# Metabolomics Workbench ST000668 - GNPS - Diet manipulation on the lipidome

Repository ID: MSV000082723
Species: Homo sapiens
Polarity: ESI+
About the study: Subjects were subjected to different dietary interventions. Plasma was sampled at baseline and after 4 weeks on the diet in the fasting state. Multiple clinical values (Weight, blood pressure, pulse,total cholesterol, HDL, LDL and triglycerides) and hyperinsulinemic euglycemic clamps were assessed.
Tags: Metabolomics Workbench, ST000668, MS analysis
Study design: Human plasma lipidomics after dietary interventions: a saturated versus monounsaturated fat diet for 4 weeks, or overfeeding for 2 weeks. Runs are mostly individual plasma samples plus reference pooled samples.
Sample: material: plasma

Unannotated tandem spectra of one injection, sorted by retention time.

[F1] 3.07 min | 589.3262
59.0627	25
119.0851	6
133.0656	4
235.1477	3
263.1265	11
307.1166	4
397.1974	10
411.1800	6
419.1893	2
431.3783	2
531.2723	100
553.2510	52
576.3287	22
589.3264	22

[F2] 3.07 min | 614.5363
263.1258	8
263.2306	2
281.2435	3
299.2515	3
307.1152	3
317.2686	8
397.2003	11
411.1808	4
444.3796	2
531.2713	100
531.6594	3
553.2550	49
561.4858	3
576.3282	20
576.3551	2
589.3237	36
597.5175	2
614.5379	3

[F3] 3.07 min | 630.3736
119.0832	4
235.1479	3
263.1294	3
281.2485	4
299.2522	6
317.2714	7
397.1970	7
411.1793	10
419.1895	4
529.5754	4
531.2716	100
553.2533	53
576.3246	24
579.4815	6
589.3243	45
618.3740	27
618.4802	12
630.3723	3

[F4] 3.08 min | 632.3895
263.1242	5
281.2448	3
299.2549	3
317.2659	3
397.1994	8
411.1763	6
419.1868	3
431.3794	4
529.5896	4
531.2707	100
553.2527	62
576.3311	28
579.4868	4
589.3234	43
618.3369	4
618.3762	25
618.4706	9
630.3791	8

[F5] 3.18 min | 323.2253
56.9634	20
153.0487	100
302.3026	94

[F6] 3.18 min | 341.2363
59.0624	7
228.0941	4
302.3045	7
302.3119	7
323.2206	20
327.0788	29
327.2873	100
341.2322	53

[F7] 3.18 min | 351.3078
99.0622	1
133.0616	1
152.0606	2
221.1563	1
277.2713	1
302.2217	1
302.3076	3
323.2325	2
327.0742	3
327.1558	1
327.2894	23
333.2957	1
341.0998	1
341.1161	1
341.1695	3
341.2344	12
351.3070	100

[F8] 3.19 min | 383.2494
253.2510	18
271.2612	5
327.2884	100
341.2354	15
345.2989	46
351.3067	30
359.2463	10
362.3250	8

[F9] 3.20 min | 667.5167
219.1726	79
309.2072	3
327.2209	5
327.2884	5
339.2501	12
341.2367	25
345.2297	5
359.2459	10
383.2766	6
401.2971	4
580.3674	6
597.3994	57
607.4968	25
619.3296	23
619.4243	3
619.4892	100
625.5075	4
667.5153	48

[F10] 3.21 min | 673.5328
219.1736	51
327.2197	8
329.2410	61
339.2480	11
341.2363	36
345.2300	12
359.2454	25
367.2794	11
383.2836	7
401.2929	6
443.3358	6
580.3773	7
597.3982	63
607.4911	35
619.3276	19
619.4861	100
667.5179	87
673.5346	31

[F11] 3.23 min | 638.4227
59.0625	33
350.3065	3
369.2873	24
384.1884	3
593.3768	2
602.3542	100
602.4886	5
618.1863	2
618.3297	68
618.4787	11
638.4261	44

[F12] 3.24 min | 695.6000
350.3068	6
351.3071	100
369.2891	13
384.1871	2
580.5303	3
593.3632	3
602.3549	68
602.4823	4
618.3295	56
618.4747	7
638.3088	3
638.4276	60
695.5962	20

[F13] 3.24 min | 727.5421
327.2193	8
341.2365	9
345.2307	6
350.3061	3
351.3078	74
359.2465	6
369.2874	6
383.2487	7
443.2681	21
602.3556	32
607.4982	14
618.3309	23
638.4269	25
667.5183	100
685.5286	2
695.3560	5
695.5956	18
727.5491	11

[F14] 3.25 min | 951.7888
327.2218	4
341.2365	7
345.2307	4
351.3086	14
359.2464	3
369.2772	2
383.2471	3
443.2679	14
602.3553	8
607.4927	13
618.3308	7
638.4247	8
667.5172	100
695.6030	6
727.5519	6
891.7632	2
951.7867	6

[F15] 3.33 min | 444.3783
59.0625	100
253.2522	3
327.2888	24
328.0816	6
328.2246	3
341.2360	3
342.2390	13
345.2109	2
345.2999	7
359.2491	3
360.2504	9
384.2479	3
384.2859	5
402.2955	3
444.3785	89

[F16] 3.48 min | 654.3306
284.2936	19
353.1874	3
581.2414	2
581.2776	4
637.3162	100
654.3307	22

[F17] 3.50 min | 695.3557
59.0625	6
284.2946	2
353.1852	3
581.2446	2
581.2781	6
637.3106	100
654.3324	12
659.2952	23
682.3635	54
695.3587	32

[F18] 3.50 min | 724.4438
88.1121	8
353.1883	3
580.5327	3
581.2773	7
637.3199	100
654.3326	12
654.3737	4
659.2899	28
682.3611	58
695.3607	69
724.4423	95

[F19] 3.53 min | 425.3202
57.0711	4
59.0668	11
211.1267	7
257.1196	12
425.3229	100

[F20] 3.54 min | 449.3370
59.0627	100
257.1180	2
425.3219	24
449.3352	15

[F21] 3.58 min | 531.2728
115.0532	2
119.0848	33
133.0647	10
149.0241	14
167.0312	4
191.0695	3
251.0500	4
279.1578	6
363.1707	5
391.2820	49
413.2651	100
419.2379	3
423.2260	2
436.3402	50
475.2981	7
492.3420	4
492.4036	13
531.2765	21

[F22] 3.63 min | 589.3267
59.0624	24
589.3239	100

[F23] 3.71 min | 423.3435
298.3089	100
332.2871	2
365.3257	3
383.2169	3
383.3003	23
383.3275	73
423.3408	30

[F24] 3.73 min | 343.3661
57.0708	2
127.0903	4
128.1202	4
163.0752	4
298.3086	84
298.3309	5
326.1941	11
341.0909	46
341.2528	6
341.3014	100

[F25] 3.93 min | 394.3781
59.0624	78
149.0225	10
150.0250	9
151.0271	13
152.0366	3
169.0427	5
195.1215	5
219.0563	12
237.0638	9
237.1004	5
279.0934	31
279.1167	8
319.2967	6
336.3195	3
377.3302	4
381.2975	100
381.3803	26
394.3762	11

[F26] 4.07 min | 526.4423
88.1124	8
133.0871	5
149.0248	9
150.0274	12
151.0294	10
168.0376	4
209.0813	12
210.0836	7
280.1691	5
312.3250	100
327.1992	8
348.3268	8
393.2897	41
421.3214	6
422.3464	8
439.3379	13
439.3547	6
526.4422	8

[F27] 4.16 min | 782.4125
184.0726	5
324.3259	3
766.4338	100
782.4117	61

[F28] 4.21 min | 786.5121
59.0625	10
184.0726	7
413.2637	2
571.2577	1
571.3937	49
768.5431	2
786.5129	100

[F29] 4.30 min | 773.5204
184.0730	2
219.1732	24
672.3966	1
728.4565	7
745.4857	51
755.5377	2
773.5184	100

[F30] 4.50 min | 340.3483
303.3025	9
321.3133	16
338.3410	100
340.3487	12

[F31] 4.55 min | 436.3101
149.0229	28
167.0327	5
261.1493	2
279.1573	3
303.3037	10
321.3122	17
338.3411	100
344.3531	4
351.3499	2
391.2842	15
394.2975	5
396.3904	3
412.3083	2
436.3118	18

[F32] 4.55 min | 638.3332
149.0228	20
167.0336	4
223.0520	4
279.1124	3
303.3040	8
321.3151	15
335.1789	4
338.3412	82
391.2852	13
394.2994	9
396.3948	5
436.3092	16
436.3383	20
453.1208	6
509.1824	15
565.2484	14
621.3094	100
638.3326	16

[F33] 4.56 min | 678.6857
149.0233	5
303.3026	4
321.3150	7
335.1766	4
338.3398	46
339.3441	15
340.3487	18
341.3528	9
391.2846	9
394.2955	4
436.3080	7
436.3401	12
453.1194	8
509.1812	19
565.2480	16
621.3078	100
638.3324	16
678.6824	16

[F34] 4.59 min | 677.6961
303.3043	3
304.3071	5
305.3105	2
321.3148	5
322.3179	9
323.3213	4
338.3412	51
339.3450	100
340.3485	53

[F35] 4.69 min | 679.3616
59.0627	11
643.2902	25
659.2640	9
677.1923	1
679.3613	100

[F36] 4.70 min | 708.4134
88.1133	14
643.2894	2
659.2619	1
679.3602	17
706.1489	1
708.4112	100

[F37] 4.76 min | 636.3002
159.0806	2
215.1422	5
223.0496	34
241.0612	6
271.2036	5
279.1143	13
297.1199	5
335.1732	7
397.0563	6
453.1191	29
509.1826	100
563.4236	3
565.2430	88
569.2377	5
625.2994	6

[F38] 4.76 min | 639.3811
223.0504	8
271.2043	6
272.2079	8
279.1131	9
280.1168	7
335.1754	11
336.1787	13
453.1198	12
454.1242	15
509.1822	31
510.1851	46
565.2448	18
566.2462	58
621.3069	14
622.3079	100
623.3596	11
623.9361	10
624.1317	9

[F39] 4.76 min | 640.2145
223.0510	4
224.0542	2
272.2073	2
279.1130	3
280.1166	3
335.1751	2
336.1783	3
337.1809	2
453.1201	3
454.1235	7
455.1268	3
509.1817	5
510.1857	23
511.1893	20
566.2475	9
567.2511	19
622.3101	20
623.3118	100

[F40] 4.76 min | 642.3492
223.0501	8
224.0531	6
272.2068	4
279.1136	5
280.1176	6
336.1784	4
337.1805	3
454.1204	11
455.1254	12
509.1816	4
510.1848	25
511.1884	43
566.2496	7
567.2510	24
622.3098	6
623.3125	100
625.3176	13
640.3373	6

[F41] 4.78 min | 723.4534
102.1281	17
103.1310	4
433.1519	3
453.1237	3
509.1817	9
565.2443	6
621.3062	100
622.3101	25
666.3640	44

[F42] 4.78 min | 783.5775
184.0722	6
509.1796	6
621.3060	48
622.3099	38
666.3621	21
722.4252	40
723.2708	3
723.4266	100

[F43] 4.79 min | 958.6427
509.1826	7
565.2434	8
621.3073	100
622.3104	5
666.3641	2
722.4238	5
723.4279	13
783.5664	5
958.6389	47

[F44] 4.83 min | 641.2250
455.1273	2
510.1872	2
511.1895	8
512.1923	11
567.2518	4
568.2551	11
623.3144	8
624.3186	100

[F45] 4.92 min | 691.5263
184.0729	12
679.3627	100
691.5352	26

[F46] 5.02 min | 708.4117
88.1135	13
643.2910	64
708.4145	100

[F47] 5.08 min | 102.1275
57.0757	3
58.0679	6
59.8968	2
60.0472	100
60.0824	37
60.0914	8
102.1290	69

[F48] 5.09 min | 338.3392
149.0224	100
173.0551	3
177.0066	6
177.0429	24
195.0155	44
195.0546	16
209.0834	5
219.0539	67
219.0891	21
237.0628	18
237.1076	15
279.0919	70
338.3419	60

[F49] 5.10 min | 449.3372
59.0629	100
149.0228	63
167.0317	14
191.0684	9
209.0752	5
261.1538	2
272.9736	3
279.1558	4
307.3098	2
354.3706	31
391.2810	38
391.3203	2
419.3135	5
436.3434	32
445.3668	6
449.3321	15

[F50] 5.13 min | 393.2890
57.0715	5
71.0873	4
149.0223	100
150.0262	88
151.0276	57
167.0329	16
168.0368	15
169.0377	8
191.0670	3
192.0741	4
193.0727	3
193.0832	2
209.0807	2
210.0871	4
211.0878	4
281.1683	6
348.3230	3
393.2921	38

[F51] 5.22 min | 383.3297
216.9807	3
259.0198	2
325.2820	2
340.3561	6
350.3376	12
352.2456	2
352.3557	100
357.3765	2
383.3286	47

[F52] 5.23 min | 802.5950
156.1369	3
174.1472	9
184.0725	36
325.3081	14
350.3377	2
352.3549	15
383.3300	12
458.4175	100
784.5802	100
802.5893	60

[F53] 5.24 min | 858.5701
59.0629	8
184.0726	15
325.3098	2
352.3539	2
458.4177	22
641.5078	10
765.4952	15
784.5784	69
800.5634	3
802.5243	4
802.5885	39
806.5630	21
824.5715	100
858.5677	43

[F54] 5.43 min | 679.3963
59.0623	5
184.0728	66
185.0757	10
340.3564	34
415.1790	4
621.3453	100
666.3677	5
679.3936	32

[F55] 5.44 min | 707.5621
184.0738	2
514.4584	22
524.4991	5
621.3441	11
638.4517	32
648.4929	7
679.3544	3
679.3950	8
679.5073	41
697.5227	100
707.5651	28

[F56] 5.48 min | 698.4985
119.0852	5
184.0729	26
515.4602	3
639.4548	4
653.4386	9
675.4211	4
675.5428	100

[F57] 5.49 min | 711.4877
59.0623	3
184.0731	3
515.4619	6
528.4741	11
638.4484	2
639.4533	12
652.4663	19
653.4401	17
675.4241	3
675.5399	80
698.5078	100
699.5439	2

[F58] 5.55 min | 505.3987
59.0633	55
59.0726	9
121.0269	4
149.0232	100
167.0344	28
209.0816	2
279.1716	3
391.2843	35
436.3411	35

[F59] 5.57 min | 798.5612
184.0731	10
391.2835	4
540.4737	24
664.4647	35
689.5555	14
723.5395	100
798.5614	46

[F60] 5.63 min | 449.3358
59.0631	100
270.3147	70

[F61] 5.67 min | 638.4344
88.1110	7
88.1222	3
327.0787	14
383.1358	26
439.2004	59
495.2653	46
509.1843	4
551.3258	100
565.2587	3
568.3300	2
568.3537	10
609.3777	29
621.3113	15

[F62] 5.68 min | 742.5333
184.0730	40
551.3248	2
719.5667	12
730.5369	100
742.5364	24

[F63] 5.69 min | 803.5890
184.0734	9
219.1744	100
220.1777	77
221.1804	18
730.4677	3
754.5370	24
780.5524	50
786.5314	29

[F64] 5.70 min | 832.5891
184.0727	16
219.1728	8
220.1782	4
643.4624	6
767.4567	4
780.5497	4
786.5270	7
803.5515	43
808.5797	38
822.4782	100
826.4752	3
826.5356	25
826.5880	35
832.5872	42

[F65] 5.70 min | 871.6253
88.1132	13
184.0716	8
219.1729	5
220.1779	4
643.4622	5
731.5361	4
767.4519	7
780.5488	5
786.5202	5
786.5421	3
803.5527	50
808.5782	38
822.4744	100
822.5514	4
826.5294	31
826.5891	43
832.5884	73
871.6233	39

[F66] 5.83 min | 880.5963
184.0726	3
603.5329	100
715.5720	24
863.5614	15
880.5872	14

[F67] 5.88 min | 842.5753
59.0625	3
184.0734	36
756.5513	4
780.5512	100
842.5747	21

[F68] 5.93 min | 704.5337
125.0000	3
184.0734	100
185.0761	30
686.5650	6
702.3193	4

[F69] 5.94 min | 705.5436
184.0733	100
185.0761	32
186.0774	12
687.5685	4
701.5556	5
703.3175	3

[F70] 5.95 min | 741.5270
542.4874	26
666.4802	37
682.4518	2
705.5735	3
725.5531	100
741.5271	8

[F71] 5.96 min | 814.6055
184.0733	33
756.5496	33
806.5661	100
814.5988	8

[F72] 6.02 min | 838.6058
184.0719	21
744.5487	74
780.5490	100
838.6023	23

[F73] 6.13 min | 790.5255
184.0721	20
369.3490	19
404.3865	8
542.4908	3
545.4539	4
607.4680	5
666.4782	5
669.4388	8
706.5368	3
725.5505	15
728.5152	48
731.4561	4
776.5743	100
782.5674	3
790.5356	41

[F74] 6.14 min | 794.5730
184.0719	24
369.3496	5
404.3860	2
545.4522	1
607.4687	2
666.4750	1
669.4369	1
707.5369	1
725.5536	3
728.5130	7
731.4559	2
732.5515	1
776.5740	16
780.5500	1
782.5658	1
783.5662	1
790.5302	18
794.5640	100
